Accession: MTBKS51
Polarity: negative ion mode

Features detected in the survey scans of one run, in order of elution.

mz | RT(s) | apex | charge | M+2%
714.192 | 892 | 7.1e0 | - | -
201.858 | 893 | 2.1e1 | - | -
172.872 | 893 | 1.2e1 | - | -
457.799 | 893 | 6.1e0 | - | -
114.936 | 894 | 2.5e1 | - | -
142.944 | 894 | 1.2e1 | - | -
138.893 | 894 | 1.2e1 | - | -
118.925 | 895 | 2.0e1 | - | -
406.268 | 896 | 1.6e1 | - | -
135.895 | 896 | 1.4e1 | - | -
167.868 | 896 | 1.0e1 | - | -
210.822 | 896 | 8.1e0 | - | -
485.284 | 896 | 2.4e1 | - | -
283.780 | 896 | 1.4e1 | - | -
183.853 | 896 | 8.1e0 | - | -
170.840 | 897 | 1.4e1 | - | -
175.870 | 897 | 9.7e0 | - | -
406.277 | 898 | 1.6e1 | - | -
270.867 | 898 | 7.1e0 | - | -
326.180 | 898 | 1.1e1 | - | -
210.823 | 900 | 2.7e1 | - | -
218.825 | 900 | 1.6e1 | - | -
216.853 | 900 | 3.2e1 | - | -
114.934 | 901 | 2.7e1 | - | -
274.792 | 902 | 2.0e1 | - | -
125.898 | 902 | 9.6e0 | - | -
190.851 | 902 | 1.0e1 | - | -
234.811 | 903 | 1.3e1 | - | -
174.863 | 904 | 2.5e1 | - | -
485.282 | 904 | 2.7e1 | - | -
135.895 | 904 | 1.7e1 | - | -
698.539 | 904 | 1.0e1 | - | -
756.536 | 904 | 1.0e1 | - | -
174.867 | 905 | 3.0e1 | - | -
306.746 | 905 | 1.1e1 | - | -
374.717 | 905 | 1.8e1 | - | -
283.788 | 905 | 1.4e1 | - | -
102.935 | 906 | 1.9e1 | - | -
308.756 | 906 | 1.5e1 | - | -
172.862 | 907 | 1.5e1 | - | -
